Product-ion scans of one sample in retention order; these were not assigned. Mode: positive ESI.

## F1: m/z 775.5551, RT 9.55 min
117.0924 69
157.1056 33
175.1346 74
186.1264 33
233.1766 35
389.2539 100
447.2968 97
448.3029 25
505.3401 85
563.3811 70
621.4246 63
622.4282 29
679.4669 63
737.5110 45

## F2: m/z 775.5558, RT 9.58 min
115.0759 35
117.0927 90
157.1231 36
175.1346 60
186.1272 33
233.1768 34
331.2130 30
389.2567 81
447.2981 100
505.3406 84
563.3831 82
621.4260 75
679.4681 60
737.5104 38

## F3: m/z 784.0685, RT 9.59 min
117.0908 56
157.1034 39
175.1353 48
186.1261 73
233.1769 47
313.2054 40
389.2552 76
447.2976 100
505.3397 82
563.3809 98
621.4284 71
679.4643 61
725.8365 64
737.5120 67

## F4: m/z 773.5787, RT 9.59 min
115.0769 37
117.0925 66
157.1064 31
175.1347 60
186.1258 39
233.1770 41
331.2126 31
389.2552 80
447.2972 100
505.3401 89
563.3810 69
621.4249 69
679.4684 62
737.5094 46

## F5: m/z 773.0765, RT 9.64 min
115.0767 54
117.0927 76
175.1353 54
186.1266 37
233.1755 33
389.2549 78
447.2962 100
503.3260 36
505.3394 83
563.3822 72
621.4241 59
679.4668 64
737.5102 44
771.5233 97

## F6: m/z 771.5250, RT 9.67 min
115.0768 18
117.0929 25
175.1336 15
233.1777 13
389.2547 25
445.2822 13
447.2953 26
503.3267 12
505.3387 30
563.3813 23
621.4226 18
679.4684 18
737.5113 19
771.5226 100

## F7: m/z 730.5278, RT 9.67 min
101.0604 11
108.0864 19
115.0791 9
117.0938 23
137.1081 9
157.1256 13
175.1373 13
389.2528 8
447.2997 8
563.3858 9
727.4790 100
727.9813 93
728.4809 52
728.9905 16

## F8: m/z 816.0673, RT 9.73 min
157.1042 1
157.1262 1
175.1403 1
244.1677 1
337.1128 1
389.2564 1
447.3026 1
505.3444 2
563.3783 1
621.4293 1
679.4701 1
737.5184 1
814.5605 5
816.0686 100

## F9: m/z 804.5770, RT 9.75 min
115.0775 31
117.0927 93
157.1064 42
175.1352 60
186.1264 52
233.1763 44
389.2552 77
447.2982 100
505.3394 95
563.3829 72
621.4254 78
679.4661 66
680.4680 35
737.5091 51

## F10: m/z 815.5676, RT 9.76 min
117.0916 1
157.1040 1
186.1244 1
215.1479 1
244.1679 1
389.2572 1
447.2963 1
505.3419 2
563.3843 2
621.4246 2
679.4642 1
737.5040 1
795.5514 1
815.5674 100

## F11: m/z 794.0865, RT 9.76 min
87.0468 32
99.0806 36
108.0880 85
115.0760 40
117.0924 100
137.1071 41
157.1237 45
166.1274 12
173.1203 15
175.1352 97
176.1391 15
233.1785 58
291.2149 12
367.2783 13

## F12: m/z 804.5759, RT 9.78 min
117.0929 77
157.1057 32
157.1238 31
175.1342 68
186.1258 41
233.1773 45
389.2547 78
447.2961 100
505.3397 85
563.3818 69
621.4236 78
679.4657 61
737.5085 41
795.5491 37

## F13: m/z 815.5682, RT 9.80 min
117.0921 1
157.1248 1
175.1347 1
186.1240 1
215.1487 1
389.2558 1
447.2961 2
505.3420 1
563.3872 1
621.4233 1
679.4643 1
737.5151 1
795.5536 1
815.5683 100

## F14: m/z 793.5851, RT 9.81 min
87.0462 37
99.0813 19
108.0879 79
115.0764 51
117.0925 100
118.0968 13
137.1086 51
157.1239 61
166.1287 25
175.1349 91
176.1385 11
233.1773 51
291.2210 21
425.3173 15

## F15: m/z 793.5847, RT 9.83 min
87.0466 18
99.0809 19
101.0989 10
108.0874 82
115.0772 47
117.0934 100
137.1077 44
157.1240 53
166.1292 12
175.1353 100
233.1769 47
291.2184 12
367.2730 13
483.3570 11

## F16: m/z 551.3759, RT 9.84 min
155.0820 3
174.0736 14
203.0919 9
232.1161 9
233.1132 4
247.0495 6
249.0622 10
261.1414 5
307.1102 4
389.2475 4
481.2286 3
494.0121 4
539.2739 4
551.3752 100

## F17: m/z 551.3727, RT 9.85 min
174.0746 6
175.0717 5
203.0999 10
204.0911 7
209.0337 6
233.1138 7
247.0498 10
249.0664 10
251.0617 4
309.1043 4
389.2495 6
423.1905 4
496.3335 4
551.3732 100

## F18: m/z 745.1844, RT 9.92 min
117.0917 5
175.1348 2
186.1238 2
365.1490 2
389.2520 3
409.2755 2
438.2948 4
467.3177 3
496.3376 3
505.3405 2
554.3755 2
621.4288 2
737.5175 2
745.1836 100

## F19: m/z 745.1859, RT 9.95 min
115.0765 3
117.0925 3
175.1340 4
351.2235 2
389.2561 3
409.2690 3
447.2968 3
467.3029 2
467.8193 3
496.8283 3
525.8535 3
554.8747 2
679.4647 3
745.1831 100

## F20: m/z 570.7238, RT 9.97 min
155.0791 2
174.0719 5
203.0966 2
204.0902 2
232.1167 3
233.1138 3
249.0652 3
251.0648 2
307.1063 2
337.1118 2
365.1503 3
389.2567 3
505.3484 2
570.7220 100

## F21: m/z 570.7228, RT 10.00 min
117.0926 2
155.0819 2
174.0721 5
175.0718 2
191.0240 2
209.0319 2
232.1158 3
249.0677 3
365.1495 2
389.2547 3
481.2358 3
505.3459 2
568.4985 2
570.7224 100

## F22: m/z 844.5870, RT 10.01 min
117.0923 2
157.1074 1
157.1222 1
186.1239 1
389.2507 1
447.2972 2
505.3375 2
563.3784 2
621.4240 1
679.4633 1
680.4702 1
737.5087 1
795.5460 1
844.5874 100

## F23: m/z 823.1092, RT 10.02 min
87.0458 23
99.0830 32
108.0878 84
115.0770 46
117.0928 100
137.1077 39
157.1236 49
159.1376 8
166.1291 26
175.1349 84
233.1776 41
309.2285 13
367.2743 16
425.3156 11

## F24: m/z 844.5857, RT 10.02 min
117.0942 1
157.1057 1
175.1339 1
233.1769 1
389.2560 1
447.2901 2
505.3438 1
563.3785 2
621.4305 2
679.4672 2
737.5045 1
738.5140 1
795.5350 1
844.5865 100

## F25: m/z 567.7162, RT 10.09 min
117.0919 25
155.0847 19
174.0738 59
175.0711 44
175.1283 20
203.0950 36
232.1182 27
249.0667 33
261.1371 21
282.2819 100
299.3039 24
310.3134 75
438.7976 22
447.2987 19

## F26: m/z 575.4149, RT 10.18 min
87.0466 27
99.0818 26
108.0873 100
115.0762 45
117.0923 64
137.1077 38
157.1236 39
166.1306 21
175.1337 43
389.2556 34
447.2939 51
505.3380 49
563.3817 30
575.4153 44

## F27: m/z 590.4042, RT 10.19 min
174.0724 3
175.0696 2
203.0944 2
204.0927 1
209.0329 1
232.1145 1
233.1124 1
249.0664 2
389.2531 2
438.2962 1
447.2958 1
505.3377 2
563.3795 2
590.4044 100

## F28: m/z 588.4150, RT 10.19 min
154.0579 24
155.0768 42
174.0747 47
175.0711 29
203.0940 65
204.0916 28
232.1149 43
233.1109 26
389.2544 31
409.2733 28
438.2937 24
558.0198 100
563.3790 24
586.0542 49

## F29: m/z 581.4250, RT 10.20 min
117.0923 45
313.2010 48
351.2317 47
380.2494 67
389.2520 77
409.2694 68
409.7748 45
438.2921 59
438.7932 36
447.2965 100
467.3129 56
496.3319 51
505.3365 47
579.3517 37

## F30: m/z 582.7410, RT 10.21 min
117.0912 33
313.1985 39
351.2292 37
371.2409 36
380.2506 76
389.2537 71
409.2686 74
409.7701 32
438.2914 63
447.2961 100
467.3105 52
467.8146 31
505.3383 48
563.3802 32

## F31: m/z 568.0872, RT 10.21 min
79.0663 14
87.0456 23
99.0820 37
100.0850 8
108.0871 27
115.0767 41
117.0927 100
133.0870 7
137.1103 11
157.1235 41
175.1331 56
233.1748 17
282.2841 13
310.3073 12

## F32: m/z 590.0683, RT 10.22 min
117.0922 1
174.0730 3
175.0735 1
203.0930 3
232.1144 2
233.1129 1
249.0618 1
261.1338 1
307.1075 1
389.2512 2
447.2931 2
505.3391 2
563.3814 2
590.0682 100

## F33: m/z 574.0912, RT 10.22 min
87.0465 30
99.0818 23
108.0873 100
115.0757 32
117.0922 56
137.1073 29
157.1240 49
166.1279 34
175.1352 52
331.2134 22
389.2503 52
447.2961 78
505.3362 55
563.3799 48

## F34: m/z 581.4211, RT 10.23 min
117.0907 29
175.1352 31
342.2252 31
351.2257 27
371.2419 32
380.2476 49
389.2532 81
409.2704 67
438.2913 61
447.2960 100
467.3116 59
496.8336 33
505.3393 47
563.3793 27

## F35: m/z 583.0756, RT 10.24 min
117.0920 32
186.1265 32
331.2129 37
351.2285 33
371.2446 34
380.2499 69
389.2551 100
409.2724 96
438.2898 73
447.2961 91
467.3097 50
467.8167 44
496.3316 50
505.3412 48

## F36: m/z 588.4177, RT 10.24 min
155.0805 47
174.0730 63
175.0675 25
203.0946 62
232.1164 66
233.1123 31
249.0658 42
261.1371 27
290.1587 24
389.2511 25
447.3005 25
505.3451 27
558.0192 100
586.0493 40

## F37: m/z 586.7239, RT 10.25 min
117.0928 64
174.0730 86
203.0933 94
204.0900 59
232.1155 78
249.0653 46
389.2516 88
409.7705 56
438.7921 51
447.3020 75
467.3118 54
467.8117 66
505.3417 46
558.0226 100

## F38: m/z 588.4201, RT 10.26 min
99.0834 29
117.0936 27
154.0577 23
174.0724 56
175.0692 25
203.0947 40
204.0881 35
232.1175 57
233.1131 31
249.0641 41
505.3411 29
558.0208 100
563.3790 32
586.0555 36

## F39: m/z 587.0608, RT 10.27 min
117.0923 21
155.0795 31
174.0722 48
203.0943 57
204.0930 33
232.1144 30
233.1141 22
249.0640 31
438.2815 20
447.2955 23
467.3141 21
505.3348 18
558.0235 100
563.3831 23

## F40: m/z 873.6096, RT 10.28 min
186.1228 4
563.3864 3
621.4249 3
873.6055 100

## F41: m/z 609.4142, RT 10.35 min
157.1141 1
174.0717 3
175.0710 2
203.0996 1
204.0854 2
209.0321 2
232.1142 3
365.1461 1
389.2419 1
438.2942 2
447.3003 4
496.3342 2
563.3868 2
609.4156 100

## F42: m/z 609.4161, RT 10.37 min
117.0937 2
155.0802 1
174.0742 3
203.0946 1
232.1137 1
233.1176 1
351.2311 1
380.2504 1
389.2575 1
447.2953 2
505.3438 2
563.3849 1
597.3177 1
609.4155 100

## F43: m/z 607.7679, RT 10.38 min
117.0913 58
174.0735 75
203.0945 100
204.0949 58
232.1154 83
233.1154 43
249.0593 47
290.1586 42
389.2541 56
438.2903 43
447.2941 62
505.3396 61
563.3784 47
597.3190 47

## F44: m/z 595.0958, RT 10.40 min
87.0457 49
99.0813 39
108.0872 86
115.0767 51
117.0927 100
137.1077 51
157.1238 58
166.1295 33
175.1336 71
233.1775 32
389.2552 62
447.2952 68
505.3367 63
563.3805 45

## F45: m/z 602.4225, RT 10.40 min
117.0928 46
175.1351 39
313.1999 37
351.2265 49
380.2468 62
380.7506 34
389.2533 84
409.2696 90
438.2907 85
438.7910 41
447.2964 100
467.3094 95
496.3333 55
505.3368 48

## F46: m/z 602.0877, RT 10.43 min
117.0919 67
175.1330 37
313.2001 40
351.2269 50
380.2478 67
389.2542 83
409.2694 94
438.2890 84
438.7926 40
447.2944 100
467.3128 81
467.8131 40
496.3300 44
505.3411 51

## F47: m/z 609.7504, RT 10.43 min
155.0800 1
174.0712 1
175.0722 1
232.1147 1
233.1129 1
247.0496 1
313.2020 1
389.2526 1
438.2882 1
447.2939 2
467.3128 1
505.3437 2
563.3828 1
609.7495 100

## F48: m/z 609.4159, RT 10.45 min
117.0930 2
155.0816 1
174.0727 3
203.0938 2
232.1136 2
233.1147 1
249.0633 1
389.2506 2
438.2856 1
447.2963 2
467.3098 1
505.3343 2
563.3840 2
609.4164 100

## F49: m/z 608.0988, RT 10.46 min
155.0805 54
174.0749 97
203.0956 88
232.1162 100
249.0693 49
261.1340 80
331.2135 46
389.2563 55
409.2721 64
438.2952 52
447.2937 90
467.3148 56
505.3368 81
563.3782 61

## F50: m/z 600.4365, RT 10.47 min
117.0928 43
175.1343 34
351.2272 40
380.2477 67
389.2528 100
409.2697 67
438.2920 66
438.7919 39
447.2954 90
467.3105 66
467.8139 39
496.3333 35
505.3398 55
563.3820 40

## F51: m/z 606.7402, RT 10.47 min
117.0925 61
155.0798 81
174.0735 100
203.0941 95
204.0911 50
232.1157 98
249.0642 53
261.1373 71
389.2542 95
409.2713 56
447.2998 81
467.3120 83
505.3363 95
563.3844 90

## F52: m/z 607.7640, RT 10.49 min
117.0914 56
155.0793 96
174.0739 100
175.1359 44
203.0953 92
232.1149 85
249.0661 57
261.1357 47
389.2557 61
447.2975 74
467.3147 56
467.8092 49
496.3290 44
505.3366 66

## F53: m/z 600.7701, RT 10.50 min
313.2016 37
351.2268 38
380.2461 71
389.2543 69
409.2694 100
409.7709 37
438.2906 74
438.7908 39
447.2950 81
467.3117 58
467.8134 37
496.3315 36
505.3361 62
525.3556 37

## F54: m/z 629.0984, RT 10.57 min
174.0714 2
249.0684 1
261.1383 1
286.8849 2
389.2605 1
409.2675 2
438.2856 2
447.3007 3
467.3167 2
505.3423 2
563.3820 2
583.4038 1
621.4174 2
629.0969 100

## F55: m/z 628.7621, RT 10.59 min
117.0919 1
174.0720 3
204.0887 1
232.1151 2
313.2015 1
389.2557 2
409.2693 2
438.2904 2
447.2958 3
467.8089 1
505.3360 1
563.3806 2
621.4155 2
628.7627 100

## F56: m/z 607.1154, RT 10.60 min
59.0533 8
79.0662 6
87.0460 27
99.0809 27
108.0877 15
115.0769 39
117.0927 100
157.1254 23
173.1193 6
174.0721 10
175.1348 51
233.1769 30
251.1851 6
309.2279 14

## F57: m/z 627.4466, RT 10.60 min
155.0802 13
174.0731 13
203.0939 8
232.1139 8
389.2565 9
409.2717 12
438.2946 10
447.2948 12
467.3086 8
505.3393 14
542.0150 10
621.4191 11
624.0363 100
625.0416 17

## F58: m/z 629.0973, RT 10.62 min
204.0924 1
313.2026 1
380.2509 2
389.2531 2
409.2708 3
438.2912 2
447.2953 3
467.3073 2
496.3337 1
505.3402 3
525.3538 1
563.3835 2
621.4171 2
629.0972 100

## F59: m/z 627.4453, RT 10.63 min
155.0772 9
174.0717 12
175.1338 9
203.0940 15
389.2566 11
438.2919 12
447.2954 19
467.3112 9
496.3346 12
505.3356 12
563.3795 13
621.4243 14
624.0386 100
625.0419 15

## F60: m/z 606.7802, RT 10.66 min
59.0535 21
79.0674 12
87.0462 46
99.0818 48
101.0984 14
108.0875 45
115.0762 49
117.0916 100
137.1075 9
157.1231 26
175.1344 77
176.1359 11
233.1767 15
367.2695 9

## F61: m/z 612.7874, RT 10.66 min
99.0814 40
108.0874 100
115.0766 32
117.0921 79
137.1070 47
157.1236 75
166.1283 37
175.1336 69
195.1484 29
233.1766 46
389.2542 59
447.2958 78
505.3375 62
563.3799 39

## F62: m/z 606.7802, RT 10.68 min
59.0536 16
79.0653 8
87.0459 44
99.0821 31
108.0872 33
115.0763 40
117.0915 100
157.1247 24
166.1297 8
175.1347 50
176.1364 7
233.1769 12
291.2178 8
603.4161 7

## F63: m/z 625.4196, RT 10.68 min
331.9559 1
393.9725 3
413.9801 2
415.9743 2
455.9894 2
475.9972 3
477.9908 5
540.0092 12
541.0128 2
558.0192 4
622.0323 100
623.0354 25

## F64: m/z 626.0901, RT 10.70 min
389.2525 2
447.2958 3
467.3090 2
476.9982 2
477.9938 2
478.9993 2
505.3346 2
540.0076 3
541.0140 9
542.0129 2
559.0240 3
622.0303 9
623.0353 100
624.0367 20

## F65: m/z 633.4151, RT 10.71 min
174.0720 12
203.0943 12
232.1138 11
286.8824 15
288.8827 15
505.3345 16
563.3771 19
621.4138 14
629.4330 31
629.7634 81
630.0995 100
630.4352 30
630.7765 11
633.4216 20

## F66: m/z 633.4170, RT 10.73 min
115.0765 11
174.0744 12
249.0610 15
270.8686 8
286.8807 11
307.1063 13
505.3344 12
563.3818 13
621.4180 19
629.4437 12
629.7687 100
630.1000 99
630.4337 30
633.4237 38

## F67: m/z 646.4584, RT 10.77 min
115.0776 24
117.0920 20
174.0744 19
331.2101 19
337.1060 100
389.2531 32
409.2713 21
438.2897 32
447.2936 35
496.3398 25
505.3329 20
525.3452 19
561.3541 19
619.4000 19

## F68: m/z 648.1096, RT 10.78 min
232.1166 3
337.1064 19
338.1119 3
387.2334 2
389.2521 3
409.2768 2
438.7886 2
447.2975 3
467.3129 3
505.3354 3
554.3755 2
563.3984 2
621.4092 2
648.1087 100

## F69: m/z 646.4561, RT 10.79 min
203.0921 37
313.1940 36
337.1049 100
380.2472 33
389.2544 44
409.7757 32
437.2913 31
438.2932 45
447.2967 82
467.3091 40
496.3328 64
505.3365 53
563.3773 31
621.4257 65

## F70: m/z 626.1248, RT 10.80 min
175.1343 1
455.9865 2
456.9937 1
476.9986 2
477.9933 2
478.9970 3
540.0121 3
541.0122 10
542.0167 2
559.0222 4
622.0309 10
623.0349 100
623.3794 2
624.0367 21

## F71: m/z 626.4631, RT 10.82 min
117.0921 3
175.1345 2
394.9769 1
456.9978 2
475.9982 2
476.9998 2
477.9945 2
478.9963 3
541.0115 9
542.0107 2
559.0192 2
622.0350 3
623.0358 100
624.0374 26

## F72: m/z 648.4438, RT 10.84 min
117.0928 2
175.1339 1
337.1067 7
380.2487 2
389.2529 2
409.2679 3
438.2915 4
447.2932 3
467.3134 2
496.3345 2
505.3351 2
563.3840 2
621.4210 3
648.4443 100

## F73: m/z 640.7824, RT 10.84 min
117.0917 46
351.2261 52
380.2451 60
380.7505 44
389.2511 90
409.2710 100
438.2924 83
447.2942 94
467.3139 61
496.3334 71
505.3375 53
525.3522 55
563.3807 40
638.4295 46

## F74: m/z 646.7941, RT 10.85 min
117.0925 81
174.0733 55
337.1077 98
380.2487 62
389.2559 80
409.2677 72
438.2913 82
438.7887 56
447.2937 83
467.3122 89
496.3335 68
505.3372 87
525.3535 70
621.4193 100

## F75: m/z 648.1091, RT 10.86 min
337.1053 4
371.2441 2
380.2479 2
389.2519 3
409.2683 2
438.2897 3
438.7871 2
447.2949 5
467.3096 3
496.3301 2
505.3408 2
563.3777 2
621.4208 3
648.1104 100

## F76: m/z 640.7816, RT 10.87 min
117.0916 59
175.1329 43
313.1982 41
380.2503 76
389.2533 82
409.2691 97
438.2902 100
438.7916 50
447.2971 91
467.3115 72
467.8120 55
496.3295 68
505.3361 63
621.4249 52

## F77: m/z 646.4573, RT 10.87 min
117.0923 42
174.0732 42
203.0946 43
337.1106 45
380.2491 42
389.2558 56
438.2886 72
447.2944 100
467.3097 44
496.3320 40
505.3397 84
525.3538 52
563.3804 72
621.4203 51

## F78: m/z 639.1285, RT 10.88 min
117.0916 43
175.1314 35
380.2491 76
380.7510 35
389.2527 61
409.2677 100
409.7702 36
438.2893 80
438.7925 45
447.2961 85
467.3117 73
467.8124 38
496.3312 54
505.3383 60

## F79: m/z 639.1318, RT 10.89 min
117.0915 42
175.1327 34
380.2495 61
380.7473 33
389.2546 64
409.2672 72
409.7709 36
438.2892 100
447.2943 86
467.3105 69
467.8112 39
496.3326 50
505.3353 47
525.3537 42

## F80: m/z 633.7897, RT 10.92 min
99.0814 35
108.0871 100
115.0765 40
117.0922 53
137.1073 39
157.1228 33
166.1293 26
175.1336 45
233.1744 29
389.2519 35
447.2951 49
505.3364 39
563.3829 35
621.4239 27

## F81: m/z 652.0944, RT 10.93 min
174.0721 2
337.1064 12
338.1104 2
447.2943 1
505.3376 2
563.3783 2
621.4225 2
648.1111 5
648.2335 1
648.4429 75
648.7789 100
649.1119 54
649.4456 18
649.7812 6

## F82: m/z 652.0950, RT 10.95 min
174.0728 2
337.1071 14
338.1103 3
365.1508 2
563.3774 2
621.4235 2
648.1119 8
648.4448 82
648.7788 100
648.9061 2
649.1127 60
649.4454 21
649.7815 6
650.1165 2

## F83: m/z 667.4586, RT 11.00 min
115.0776 5
117.0890 5
204.0932 3
232.1186 4
261.1354 3
290.1566 4
380.2479 3
389.2445 3
437.2827 3
447.2966 3
467.3082 6
563.3877 6
621.4310 4
667.4548 100

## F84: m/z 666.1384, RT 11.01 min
115.0775 76
174.0708 58
175.1355 68
203.0929 66
204.0959 60
389.2481 68
409.2693 91
409.7675 63
445.2796 72
447.2890 100
467.3110 74
505.3401 98
525.8517 59
663.4678 77

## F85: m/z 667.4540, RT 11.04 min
117.0899 4
186.1252 3
203.0946 3
351.2311 2
371.2440 3
380.2493 3
389.2578 3
409.2694 3
438.2886 3
447.2937 4
467.3095 3
505.3386 6
563.3833 3
667.4579 100

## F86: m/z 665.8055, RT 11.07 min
175.1354 47
380.2464 51
389.2518 60
409.2690 67
438.2879 59
447.2935 100
467.3096 72
496.3324 62
496.8377 49
505.3335 68
525.3509 53
563.3784 63
621.4191 75
622.4259 51

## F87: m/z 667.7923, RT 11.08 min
313.2032 2
331.2130 2
380.2459 3
389.2523 4
409.2697 4
438.2906 4
447.2949 4
467.3103 3
496.3329 4
505.3371 4
525.3519 2
563.3777 3
621.4204 4
667.7914 100

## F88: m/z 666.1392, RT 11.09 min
117.0923 61
232.1156 58
380.2522 44
389.2541 86
409.2722 67
438.2867 64
438.7928 62
447.2953 100
467.3102 69
496.3306 56
505.3393 88
525.3549 49
563.3780 83
621.4186 59

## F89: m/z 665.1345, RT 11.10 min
117.0909 36
175.1328 36
371.2430 35
380.2474 42
389.2505 60
409.2681 58
438.2926 73
438.7893 42
447.2951 100
467.3141 55
496.3321 44
505.3363 61
563.3795 56
621.4215 59

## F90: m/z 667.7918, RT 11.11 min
380.2470 3
389.2546 3
409.2717 3
438.2922 3
438.7937 2
447.2943 4
467.3076 3
496.3313 2
505.3380 4
525.3552 3
525.8571 2
563.3816 3
621.4249 4
667.7917 100

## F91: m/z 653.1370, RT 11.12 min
87.0457 14
108.0871 30
115.0762 15
117.0917 33
137.1070 20
157.1246 17
175.1331 19
233.1761 18
337.1059 100
338.1118 20
389.2518 18
447.2929 22
505.3332 24
563.3834 15

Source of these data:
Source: Homo sapiens
MS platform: maXis
Preparation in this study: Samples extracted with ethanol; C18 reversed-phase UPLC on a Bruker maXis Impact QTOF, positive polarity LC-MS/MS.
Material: skin swab
Method: C18 RP-UPLC maXis Impact positive mode
Clinical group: healthy late preterm infant
Repository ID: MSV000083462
